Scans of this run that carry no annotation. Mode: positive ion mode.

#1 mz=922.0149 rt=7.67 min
111.1228	36
137.1420	43
176.9974	43
195.0051	35
199.9879	38
211.0898	43
254.9329	37
275.9149	35
289.1870	53
307.1778	35
325.1442	33
523.4739	184
587.6332	38
619.0765	42
922.0153	999

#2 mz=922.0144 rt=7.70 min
95.0878	38
198.9738	49
209.0780	51
225.2160	52
230.1405	40
327.0662	60
338.1323	36
369.7826	36
501.3372	36
523.4614	105
527.0070	40
551.4969	52
740.2235	50
753.4484	37
754.4862	38
789.9887	54
922.0140	999

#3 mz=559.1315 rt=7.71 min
121.0640	48
140.1224	78
141.0753	73
150.1128	47
168.0633	51
177.0039	59
207.0284	46
223.0609	123
225.0269	88
225.0542	174
226.0125	46
226.0482	133
227.0365	110
234.0598	53
247.0314	49
256.2616	244
257.2520	45
267.0040	99
268.0049	57
283.0464	60
285.0031	94
287.0067	132
299.0605	129
300.0534	73
300.2958	74
301.0620	157
302.0587	59
303.0225	105
305.0166	70
357.0708	152
358.0621	58
362.0302	113
389.8016	50
556.5296	95
557.5497	86
559.1309	999

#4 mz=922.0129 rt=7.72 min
139.1489	56
162.0486	46
198.9756	88
329.9848	39
335.2455	41
366.0129	44
416.9873	40
523.4689	105
537.4973	37
708.4534	46
789.9885	56
867.5536	38
922.0095	999

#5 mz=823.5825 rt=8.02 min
109.1088	73
137.1367	96
211.2056	95
221.1542	53
235.2361	51
239.2485	46
284.0988	61
301.1142	191
309.9961	46
313.2784	87
347.0967	72
418.6768	48
434.2521	52
468.0889	45
505.1756	45
523.3499	49
523.3885	50
523.4739	999
524.3710	72
524.4783	277
525.4757	51
541.1583	45
551.5132	61
751.3237	52
767.4854	47
823.5854	86

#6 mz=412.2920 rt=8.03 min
95.0879	94
110.1078	125
111.0990	59
112.1214	56
119.0766	70
121.0798	80
125.1197	61
129.1036	97
130.0902	95
130.1032	83
133.9779	81
140.9762	75
155.0184	90
183.0657	57
186.1119	179
203.1361	213
204.1509	64
204.9108	60
211.2095	75
224.8847	64
237.1014	67
238.1111	59
266.0677	74
283.1009	65
284.0860	186
284.9594	62
285.2406	800
286.2425	203
299.2582	394
300.2638	75
301.1171	815
302.1188	61
302.9713	67
313.2713	999
314.2748	93
355.1645	59

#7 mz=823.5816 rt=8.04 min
95.0905	102
129.1065	59
137.1357	60
165.1152	73
198.9698	60
225.2256	55
226.2270	63
237.2266	70
260.9745	62
283.1013	98
301.1147	203
314.2787	59
352.2598	72
364.1223	50
374.7682	53
490.3988	61
523.4182	127
523.4715	999
524.4213	63
524.4669	218
525.4806	178
551.5032	63
767.4776	56

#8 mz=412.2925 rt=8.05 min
95.0904	125
98.9873	89
101.1104	87
103.0457	76
109.1090	66
111.0807	63
111.0968	76
125.0157	66
127.1156	79
129.1053	151
130.0842	73
137.1338	86
138.1392	58
151.9752	63
155.0255	65
185.1314	82
186.1096	97
263.1288	96
266.0754	330
271.2271	63
272.2260	69
283.1022	142
284.0904	151
285.2421	999
286.2467	119
299.2561	478
300.2646	196
301.0231	74
301.1187	449
302.1183	226
313.2712	650
314.2759	64
357.1344	82
358.1258	78
375.1498	94
396.2896	79

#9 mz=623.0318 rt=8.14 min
204.9754	39
245.9373	49
247.9327	47
269.9364	48
287.9479	47
289.9420	71
290.9266	62
291.9365	51
292.9262	39
309.9499	40
311.9489	47
329.9558	52
331.9527	151
333.9475	53
349.9633	45
351.9563	75
352.9465	46
353.9566	60
373.9656	48
391.9711	48
393.9684	220
395.9641	58
413.9748	158
414.9630	52
415.9725	174
455.9875	226
457.9837	76
475.9935	225
477.9885	376
478.9796	51
540.0065	999
541.0085	121
558.0170	341
559.0223	58
602.0276	38
623.0312	709

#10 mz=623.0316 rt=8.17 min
168.0026	37
204.9740	38
269.9366	39
287.9490	49
289.9442	75
290.9249	46
291.9388	66
292.9192	34
311.9448	52
329.9584	41
331.9529	147
333.9496	68
349.9592	40
351.9585	109
352.9445	59
353.9539	55
371.9671	39
373.9656	35
391.9742	44
393.9707	227
394.9690	35
395.9646	52
411.9768	34
413.9751	167
414.9655	38
415.9722	162
455.9857	198
457.9840	67
475.9913	214
477.9882	407
478.9877	51
540.0057	999
541.0078	125
558.0157	315
559.0212	45
623.0309	835

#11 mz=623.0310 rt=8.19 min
125.9948	41
245.9363	47
269.9382	44
274.9331	36
287.9433	45
289.9430	45
290.9289	53
291.9379	65
329.9639	37
331.9518	166
333.9458	45
351.9588	107
353.9529	56
371.9651	35
373.9658	45
391.9715	43
393.9699	223
395.9700	53
413.9753	203
415.9686	144
455.9872	213
457.9795	82
475.9919	262
477.9893	461
478.9836	40
494.0052	41
540.0054	999
541.0094	128
558.0170	375
559.0166	47
623.0323	951

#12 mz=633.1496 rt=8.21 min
110.1124	22
181.0842	21
197.1492	22
211.1103	22
223.0398	21
223.0608	79
224.0619	74
225.0487	81
226.0421	33
226.0598	41
227.0274	27
227.0519	36
268.9927	22
270.9718	20
285.0060	100
286.0135	70
287.0070	117
288.0063	32
299.0582	84
300.0624	64
301.0554	82
303.0183	28
303.0528	22
305.0167	39
335.1565	21
355.0660	141
356.0735	75
357.0646	129
358.0724	76
360.0278	58
362.0291	30
373.0866	36
374.0892	24
437.1833	19
527.3023	19
633.1498	999

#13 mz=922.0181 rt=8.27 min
97.1077	55
111.1219	47
123.1236	49
124.0965	62
125.0606	53
193.0826	43
195.0056	69
198.9724	87
208.2092	45
284.8095	75
328.8514	40
329.9806	40
337.1488	39
388.8311	47
407.1805	40
437.2401	53
509.2553	48
515.1235	39
523.4583	75
524.4872	48
537.4873	93
551.4979	40
555.2803	59
563.1854	40
623.0909	45
627.7204	56
665.4133	39
677.9804	46
722.4639	53
723.4938	48
753.3234	51
753.4841	108
781.5002	40
922.0117	999

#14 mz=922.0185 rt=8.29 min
109.0303	30
153.1385	37
162.0966	31
195.1277	41
198.9721	117
260.9285	37
266.0997	33
315.2047	29
321.2311	39
347.9912	37
405.6832	39
473.2227	30
537.4893	43
551.5026	30
723.5010	31
753.4142	31
753.4631	53
754.4718	61
789.9717	54
790.9918	49
828.3598	41
922.0124	999

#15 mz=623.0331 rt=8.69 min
125.9946	37
204.9760	49
245.9334	41
269.9351	43
274.9310	46
287.9477	62
289.9409	87
290.9296	50
291.9356	40
309.9487	34
311.9437	45
329.9561	52
331.9522	120
333.9485	33
349.9612	47
351.9598	101
352.9436	36
353.9554	55
373.9629	53
393.9689	250
395.9667	41
413.9762	196
414.9596	32
415.9720	166
416.9556	40
455.9871	249
457.9816	71
475.9932	286
477.9884	387
478.9863	64
540.0048	999
541.0070	150
558.0161	380
559.0206	50
623.0320	832

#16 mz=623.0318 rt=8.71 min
125.9941	40
204.9769	35
269.9382	52
274.9311	35
285.9489	31
287.9476	54
289.9447	81
290.9279	33
291.9373	51
309.9516	38
311.9463	42
329.9571	31
331.9521	120
333.9471	33
351.9600	81
353.9539	49
371.9709	32
373.9647	50
391.9724	41
393.9702	236
395.9670	48
411.9801	41
413.9764	135
415.9708	141
455.9867	277
457.9799	81
475.9919	218
477.9868	399
478.9868	46
540.0041	999
541.0088	133
558.0153	307
559.0203	42
623.0320	807

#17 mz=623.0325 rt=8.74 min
125.9944	34
245.9344	36
269.9345	57
287.9476	46
289.9445	81
290.9308	45
309.9510	33
331.9529	138
351.9559	73
352.9439	37
353.9559	71
371.9661	43
373.9631	60
393.9709	218
395.9644	67
411.9793	35
413.9758	165
415.9696	187
455.9879	192
457.9808	75
475.9921	245
477.9883	330
478.9807	51
540.0052	999
541.0099	166
558.0153	330
559.0217	52
602.0269	37
623.0308	931

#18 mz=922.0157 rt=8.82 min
111.1054	45
116.0534	69
175.0381	48
181.0510	45
197.0764	55
198.9713	110
225.2148	53
307.1439	58
313.2678	49
315.1853	54
334.7964	52
346.8168	48
467.0851	55
523.4703	87
524.4808	92
537.4855	104
551.5083	75
611.1140	45
659.0967	51
735.3899	46
753.4772	117
754.4766	126
790.0087	62
920.1965	52
922.0126	999

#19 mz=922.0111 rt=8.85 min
183.1192	55
190.8910	52
261.9317	53
279.1127	61
284.8024	46
292.9005	52
296.1525	53
333.0790	51
334.9732	56
356.8299	44
359.9738	44
364.9568	44
370.0760	57
429.1739	42
430.4088	46
480.2347	47
496.1093	47
513.9727	47
523.4721	43
537.4888	96
538.2232	51
551.4954	119
561.5054	45
564.0621	47
597.1070	59
753.4653	219
805.4122	51
872.3090	49
922.0129	999

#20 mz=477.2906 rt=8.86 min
147.1201	80
177.0108	34
195.0227	43
253.0410	999
254.0464	98
271.0522	142
309.1059	558
310.1114	80
327.1131	49
365.1693	165

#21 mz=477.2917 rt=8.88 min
147.1180	90
177.0065	37
253.0427	999
254.0483	70
271.0557	113
309.1042	460
310.1062	96
365.1695	145

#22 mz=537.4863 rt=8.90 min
95.0894	74
147.1182	100
161.1354	50
177.0106	52
181.0403	41
225.0371	51
239.2371	49
240.2435	36
253.0413	999
254.0428	132
281.2950	64
282.2787	283
283.2812	87
309.0341	40
309.1039	723
310.1062	185
311.1108	32
327.1122	90
354.8166	32
365.1642	543
366.1637	101
367.1758	50
383.1765	84
421.2416	42
422.2189	33
426.7951	32
499.2761	109
500.2859	32
537.4844	89

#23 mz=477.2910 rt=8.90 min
95.0901	61
109.0675	55
147.1168	120
171.0135	96
177.0192	59
191.0701	77
197.0634	79
206.9333	89
213.1561	63
253.0412	999
254.0428	188
271.0685	62
309.1044	559
347.2040	71
365.1655	222
366.1811	83
372.2602	68
475.2790	54

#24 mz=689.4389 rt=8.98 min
97.1037	30
111.1182	42
123.1166	32
125.0936	43
164.0143	53
190.9035	113
195.0024	999
195.9987	32
197.0804	50
207.0929	35
229.1417	34
239.2409	35
313.2360	33
422.1974	35
495.4354	88
517.4319	40
537.4864	586
538.4994	85
551.4290	30
551.4843	82
686.4460	45

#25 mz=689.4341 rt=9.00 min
95.0904	104
97.1030	36
109.1046	130
121.1086	42
137.0602	39
137.1302	48
182.0838	36
190.9048	55
194.9626	32
195.0050	999
196.0064	52
211.2067	39
212.1436	32
213.1575	35
214.2522	33
225.2168	38
235.1233	33
248.8446	36
261.1458	35
262.2428	33
277.1317	33
291.1498	44
313.2574	38
351.1400	47
397.2018	36
415.0740	37
440.2899	34
444.1323	32
495.4478	79
517.4304	42
537.4824	662
538.4924	147
539.3506	33
551.5069	57
577.3049	34
686.4387	39

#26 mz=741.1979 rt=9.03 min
149.0471	177
167.0574	644
168.0535	66
169.0526	84
195.0018	209
198.9739	190
221.0826	42
225.0434	273
226.0469	67
227.0341	66
239.0948	447
240.0970	65
241.0916	64
281.0479	127
283.0305	52
285.0081	185
299.0594	999
300.0619	309
301.0580	149
341.0128	45
342.0268	41
342.9857	46
344.9717	189
345.9726	78
355.0660	125
356.0652	67
358.9748	41
359.0264	662
360.0311	240
361.0185	112
415.0348	254
416.0262	55
523.4667	106
524.4780	56
551.5032	101
739.4372	80

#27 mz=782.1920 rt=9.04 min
115.0851	69
168.0589	68
190.9042	90
198.9790	69
223.0656	131
225.0583	65
227.0380	140
241.0942	63
273.1480	67
286.0060	69
287.0082	141
299.0646	99
299.1196	75
300.0614	158
301.0683	112
302.0668	61
303.0132	57
343.0426	61
343.2586	58
355.0665	267
356.0714	203
357.0690	346
358.0642	96
359.0243	126
359.0571	65
359.9827	56
360.0309	75
361.0254	198
371.1020	56
372.0998	57
373.0766	90
537.4893	120
551.5027	117
565.5280	63
722.4819	80
782.1882	999

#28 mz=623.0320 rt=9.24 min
168.0011	39
243.9404	39
247.9331	57
248.9778	38
268.9872	33
269.9364	46
287.9457	60
289.9424	79
290.9215	45
291.9358	64
309.9479	35
311.9450	37
329.9595	49
331.9525	137
333.9518	39
351.9590	129
353.9532	55
354.9388	40
373.9615	37
393.9680	274
395.9640	40
411.9833	41
413.9754	145
414.9653	41
415.9677	142
455.9861	238
457.9800	78
475.9940	258
477.9894	441
478.9905	73
494.0027	34
540.0067	999
541.0098	128
558.0169	355
559.0159	48
623.0328	787

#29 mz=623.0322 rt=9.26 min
125.9938	83
168.0037	45
204.9731	63
269.9353	35
274.9305	41
287.9485	70
289.9438	89
290.9298	39
291.9374	38
292.9239	43
311.9467	34
329.9547	36
331.9543	107
333.9483	45
349.9568	38
351.9602	109
352.9386	33
353.9577	78
371.9704	45
373.9624	51
393.9693	257
413.9736	226
415.9688	138
416.9612	36
455.9846	215
457.9809	87
475.9914	252
476.9952	37
477.9894	420
478.9794	44
540.0052	999
541.0095	146
558.0153	311
559.0151	46
623.0316	877

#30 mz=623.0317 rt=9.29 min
206.9713	35
269.9404	34
274.9331	44
287.9474	46
289.9414	100
290.9283	52
291.9390	60
292.9264	34
309.9500	57
311.9450	43
329.9534	37
331.9529	185
333.9432	35
349.9626	35
351.9583	133
352.9452	43
353.9536	55
371.9588	33
373.9620	32
391.9772	34
393.9681	287
395.9628	54
413.9759	146
415.9733	180
455.9840	194
457.9797	76
475.9918	241
476.9912	31
477.9875	387
478.9803	66
540.0048	999
541.0092	142
558.0145	313
559.0242	46
623.0310	820

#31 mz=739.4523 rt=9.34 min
95.0774	62
101.0612	40
109.1057	46
119.0909	49
123.1124	52
125.1354	60
151.1498	40
169.0865	40
177.1136	51
184.8900	65
193.0868	110
195.0650	49
198.9736	999
207.0834	40
216.9815	73
223.1251	45
249.2628	46
299.2611	73
313.2650	53
341.2851	57
406.9871	51
417.0167	51
475.2523	40
483.2047	78
507.2811	45
523.3633	54
523.4724	307
524.4721	175
537.4081	40
551.5054	139
552.5203	162
553.5132	46
565.5151	321
566.5198	212
737.4849	52
739.4496	393

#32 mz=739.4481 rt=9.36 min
97.1038	65
119.0885	90
123.1200	104
129.1327	73
137.1342	76
152.1533	61
177.0913	72
195.0018	103
198.9738	999
211.2079	146
216.9836	130
217.9864	66
221.1522	58
240.2432	53
257.2484	73
287.1966	108
299.0518	61
310.1992	66
313.2705	121
325.1544	61
461.2234	68
483.1948	69
523.4150	63
523.4719	447
524.4768	188
525.4781	57
551.5009	220
552.5096	195
561.3691	58
565.5208	204
566.5223	132
567.5460	102
647.4101	71
699.4056	54
736.4457	79
739.4480	373

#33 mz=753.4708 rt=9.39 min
95.0851	81
152.0828	59
153.0954	51
163.0545	53
174.9950	50
193.0842	71
197.0819	84
198.9747	999
216.9873	107
221.1242	57
283.1172	57
285.2378	93
299.2579	67
319.2570	61
327.1012	60
328.9284	49
333.9306	50
377.2585	56
395.1693	68
395.2207	57
408.7770	71
452.2179	61
487.1916	70
505.4224	55
511.2557	70
523.4681	159
524.4788	127
537.4851	258
538.4908	74
565.5046	49
566.5138	141
580.5068	61
647.4275	52
666.8749	59
679.4459	50
753.4798	488

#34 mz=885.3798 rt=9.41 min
109.1066	44
149.0461	42
181.0804	56
195.0047	999
198.9763	125
199.9744	37
203.0648	36
213.0631	44
221.2128	34
239.0415	43
245.1976	36
295.1265	42
351.1453	34
370.9934	35
378.2928	37
382.2607	42
391.7540	36
433.0738	50
455.1724	35
489.2543	37
523.4587	67
524.4800	58
545.4408	46
551.5303	47
553.2631	49
559.4531	51
573.5022	40
659.4467	50
714.5058	65
717.4650	124
718.4705	53
739.4695	64
740.4653	43
741.5010	37

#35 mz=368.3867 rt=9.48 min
102.0978	64
125.0181	63
192.0708	74
193.0901	70
195.1060	55
217.1134	57
228.2344	57
237.1062	82
270.2764	58
280.1592	57
284.2952	107
293.1296	71
307.1050	86
368.3848	999

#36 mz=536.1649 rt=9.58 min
147.0680	112
149.0496	61
167.0557	632
168.0592	106
225.0509	192
239.0939	235
240.0919	152
241.0835	77
253.0455	71
281.0487	211
281.2900	170
282.0564	81
282.2797	878
283.0481	65
283.2647	60
283.2886	62
299.0614	999
299.2821	66
299.3060	250
300.0642	270
301.0612	224
302.0496	78
307.1068	61
309.1061	91
336.8029	190
344.9753	316
345.9766	88
354.8096	137
359.0310	84
363.8064	62
365.1674	135
381.7980	144
408.7867	91
415.0366	204
415.8092	74
426.7992	94

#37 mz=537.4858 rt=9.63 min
109.0795	63
109.1068	61
147.1197	58
149.0484	66
151.1475	63
169.0236	59
207.9616	66
209.0802	73
253.0442	236
256.2553	83
270.9746	58
281.2943	235
282.2792	999
283.2843	242
291.1250	76
299.0350	67
299.0645	108
299.3045	190
300.3057	61
309.1092	74
311.2843	88
318.7925	106
325.8085	98
336.7965	108
343.0076	58
343.8185	75
354.8116	133
365.1636	179
381.7940	121
406.8064	62
408.7874	148
409.7838	59
415.8021	68
426.7838	102
428.7906	93
537.4904	146

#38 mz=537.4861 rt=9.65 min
109.1051	90
125.0665	63
125.1358	82
147.1233	87
167.0596	116
179.9895	72
193.0737	127
197.0714	75
204.0637	76
209.0336	67
235.0667	68
253.0407	201
256.2591	150
281.2935	217
282.2792	999
283.2876	252
299.3037	106
300.3120	73
309.1087	83
311.1441	76
311.2994	93
318.7872	95
336.7984	89
347.1466	68
354.8179	159
363.1703	68
363.7874	237
365.1700	165
381.8056	278
408.7878	107
426.8002	85
438.7565	66
444.8203	63
484.2885	66
535.2834	81
537.4861	237

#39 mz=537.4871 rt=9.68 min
109.1010	58
138.0687	65
144.9961	85
212.1301	59
226.8970	71
253.0431	72
254.2559	70
256.2601	150
267.1196	87
269.0039	57
269.1365	63
272.9438	59
280.8666	94
281.2973	106
282.2779	999
283.2833	204
299.0646	125
303.8224	63
309.1002	113
311.2942	138
336.7721	64
336.8080	102
354.8109	253
363.7935	82
365.1598	95
366.1704	99
381.8063	103
383.8043	70
407.2235	57
408.7921	65
426.7937	154
489.8091	60
499.2613	61
499.2874	69
535.3112	65
537.4854	116

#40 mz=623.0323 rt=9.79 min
125.9930	36
269.9377	50
274.9346	47
287.9434	74
289.9405	159
290.0008	32
290.9266	55
291.9333	42
292.9234	41
311.9469	53
329.9580	42
331.9516	117
332.9337	33
333.9453	84
349.9640	30
351.9624	78
352.9552	37
353.9472	36
373.9550	48
391.9803	31
393.9672	243
395.9657	45
411.9767	32
413.9702	155
415.9718	168
455.9837	301
457.9797	88
475.9921	218
477.9900	383
478.9846	47
540.0042	999
541.0091	173
558.0170	251
559.0121	46
602.0195	50
623.0341	737

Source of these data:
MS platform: maXis
Sample: run type: blank
Data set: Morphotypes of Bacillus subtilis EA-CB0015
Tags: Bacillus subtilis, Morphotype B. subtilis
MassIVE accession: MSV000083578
